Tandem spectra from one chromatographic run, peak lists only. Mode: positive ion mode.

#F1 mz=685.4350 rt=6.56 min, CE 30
• 670.4166 = 1
• 685.4355 = 100

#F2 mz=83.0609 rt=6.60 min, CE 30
• 55.0551 = 1
• 56.0502 = 3
• 83.0610 = 100

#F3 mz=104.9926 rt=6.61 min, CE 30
• 60.0814 = 72
• 61.0849 = 100
• 64.9114 = 53
• 93.8623 = 66

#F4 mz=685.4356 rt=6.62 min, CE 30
• 670.4159 = 1
• 685.4357 = 100

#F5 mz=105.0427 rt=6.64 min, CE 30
• 60.0815 = 38
• 61.0849 = 100
• 66.0684 = 44

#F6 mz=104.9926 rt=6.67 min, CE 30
• 50.7480 = 77
• 50.8519 = 69
• 51.3459 = 73
• 56.7806 = 71
• 60.0815 = 100
• 77.5263 = 82
• 80.4954 = 72
• 95.0297 = 89
• 101.5418 = 82

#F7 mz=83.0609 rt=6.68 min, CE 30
• 55.0549 = 1
• 56.0502 = 4
• 83.0610 = 100

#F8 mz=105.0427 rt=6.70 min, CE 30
• 59.0467 = 57
• 61.0849 = 100
• 78.0247 = 55

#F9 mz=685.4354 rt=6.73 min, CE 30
• 670.4123 = 1
• 685.4355 = 100

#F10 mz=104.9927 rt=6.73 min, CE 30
• 52.2434 = 88
• 61.0849 = 88
• 64.6055 = 81
• 65.2233 = 94
• 90.3200 = 83
• 101.9544 = 78
• 102.2920 = 100

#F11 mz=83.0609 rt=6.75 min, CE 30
• 55.0550 = 1
• 56.0502 = 4
• 83.0610 = 100

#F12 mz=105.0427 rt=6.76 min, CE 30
• 53.9309 = 94
• 65.0944 = 100
• 97.8605 = 95

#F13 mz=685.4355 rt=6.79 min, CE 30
• 685.4357 = 100

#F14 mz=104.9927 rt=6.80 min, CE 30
• 61.0847 = 100
• 61.9944 = 64
• 73.0731 = 61

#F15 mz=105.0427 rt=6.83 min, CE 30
• 60.0815 = 76
• 61.0849 = 100
• 61.6365 = 74
• 102.8412 = 69

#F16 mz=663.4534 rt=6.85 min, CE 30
• 383.1406 = 9
• 439.2033 = 44
• 495.2660 = 100
• 551.3285 = 13

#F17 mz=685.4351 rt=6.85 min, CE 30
• 670.4089 = 1
• 685.4357 = 100

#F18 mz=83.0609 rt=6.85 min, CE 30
• 56.0502 = 3
• 83.0610 = 100

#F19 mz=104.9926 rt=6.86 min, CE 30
• 61.0848 = 100
• 65.0613 = 62
• 82.8950 = 70
• 97.1210 = 70

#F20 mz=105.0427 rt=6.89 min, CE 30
• 59.5900 = 50
• 60.0815 = 82
• 60.2543 = 46
• 61.0848 = 100
• 70.2942 = 55
• 80.6709 = 48
• 81.2439 = 50
• 97.7547 = 47

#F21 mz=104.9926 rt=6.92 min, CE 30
• 50.0083 = 53
• 52.9666 = 50
• 61.0848 = 100
• 99.9023 = 54

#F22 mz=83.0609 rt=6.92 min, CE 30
• 56.0502 = 3
• 83.0610 = 100

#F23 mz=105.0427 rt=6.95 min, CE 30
• 61.0848 = 100
• 73.0878 = 65
• 74.0879 = 64
• 75.0343 = 59
• 85.8973 = 73
• 95.9968 = 68

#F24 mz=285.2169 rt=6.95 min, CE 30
• 156.1021 = 100
• 285.2172 = 11

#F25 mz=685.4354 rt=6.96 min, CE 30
• 670.4116 = 1
• 685.4355 = 100

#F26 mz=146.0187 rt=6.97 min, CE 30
• 50.1165 = 62
• 62.2209 = 65
• 68.7535 = 80
• 71.3250 = 100
• 83.3335 = 80
• 110.8803 = 92
• 112.6759 = 70
• 117.1244 = 78
• 121.3759 = 86
• 122.7709 = 73
• 141.6543 = 81

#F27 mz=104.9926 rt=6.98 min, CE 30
• 52.9469 = 67
• 61.0848 = 100
• 73.9695 = 82

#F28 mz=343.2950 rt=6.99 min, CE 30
• 240.2322 = 100

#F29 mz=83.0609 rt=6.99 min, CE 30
• 56.0502 = 2
• 83.0610 = 100

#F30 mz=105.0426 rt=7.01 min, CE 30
• 61.0849 = 100
• 95.9858 = 53

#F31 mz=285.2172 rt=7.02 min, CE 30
• 156.1020 = 100
• 285.2170 = 11

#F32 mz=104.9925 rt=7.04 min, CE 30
• 60.0815 = 76
• 61.0848 = 100
• 80.9846 = 61
• 86.9831 = 62
• 94.9665 = 63

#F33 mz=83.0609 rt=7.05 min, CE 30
• 56.0501 = 3
• 56.0515 = 1
• 81.0171 = 1
• 83.0610 = 100

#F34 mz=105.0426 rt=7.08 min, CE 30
• 61.0849 = 98
• 68.9957 = 81
• 71.8843 = 100

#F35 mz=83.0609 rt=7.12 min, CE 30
• 56.0502 = 3
• 62.6699 = 1
• 63.6195 = 1
• 69.7865 = 1
• 77.5245 = 1
• 77.6168 = 1
• 83.0610 = 100

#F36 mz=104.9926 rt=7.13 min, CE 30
• 63.4884 = 90
• 68.3929 = 89
• 78.7711 = 75
• 82.9064 = 100
• 93.4522 = 76
• 95.7082 = 78

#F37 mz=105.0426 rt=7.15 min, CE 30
• 60.0815 = 97
• 61.0849 = 100
• 77.0774 = 83

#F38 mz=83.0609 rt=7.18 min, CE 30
• 53.0682 = 1
• 55.0549 = 2
• 56.0501 = 3
• 56.9431 = 1
• 83.0609 = 100

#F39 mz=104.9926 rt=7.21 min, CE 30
• 61.0849 = 100
• 70.9052 = 45
• 75.0154 = 46

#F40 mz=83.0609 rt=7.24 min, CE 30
• 55.0549 = 2
• 56.0502 = 3
• 83.0610 = 100

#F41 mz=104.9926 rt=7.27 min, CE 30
• 58.0002 = 36
• 60.0815 = 76
• 61.0848 = 100
• 94.9805 = 47

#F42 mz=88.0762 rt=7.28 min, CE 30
• 59.0498 = 75
• 70.0658 = 24
• 77.9840 = 9
• 88.0763 = 100

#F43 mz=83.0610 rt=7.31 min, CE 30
• 53.8977 = 1
• 55.0549 = 2
• 56.0501 = 3
• 66.9214 = 1
• 83.0610 = 100

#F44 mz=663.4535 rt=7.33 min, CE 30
• 383.1405 = 8
• 439.2032 = 42
• 495.2660 = 100
• 551.3285 = 13

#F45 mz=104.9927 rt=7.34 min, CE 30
• 51.4566 = 50
• 53.2183 = 48
• 56.3268 = 51
• 60.0815 = 100
• 61.0848 = 87
• 83.2435 = 56
• 83.4246 = 61

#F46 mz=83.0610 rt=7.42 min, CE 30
• 56.0502 = 3
• 58.4914 = 2
• 65.0951 = 3
• 74.7976 = 3
• 83.0610 = 100

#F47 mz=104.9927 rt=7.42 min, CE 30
• 60.0814 = 82
• 61.0848 = 100
• 69.9983 = 57
• 85.8993 = 46

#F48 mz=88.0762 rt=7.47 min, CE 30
• 59.0499 = 100
• 70.0657 = 16
• 79.0628 = 10
• 83.9985 = 12
• 88.0763 = 81

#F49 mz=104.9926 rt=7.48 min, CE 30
• 58.9761 = 39
• 60.0813 = 47
• 61.0848 = 100
• 85.9344 = 38
• 92.8743 = 42

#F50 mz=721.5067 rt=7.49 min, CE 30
• 59.0612 = 100
• 184.0733 = 8

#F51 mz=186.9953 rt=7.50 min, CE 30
• 104.9928 = 100

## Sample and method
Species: Mus musculus
MS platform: Thermo Q Exactive HF-X Orbitrap
Material: Liver
Extract: acetonitrile/methanol/water 4/4/2
Genotype: hepatic Pptc7 knockout
Method: HILIC positive mode
Treatment: fasting 18 h
Project: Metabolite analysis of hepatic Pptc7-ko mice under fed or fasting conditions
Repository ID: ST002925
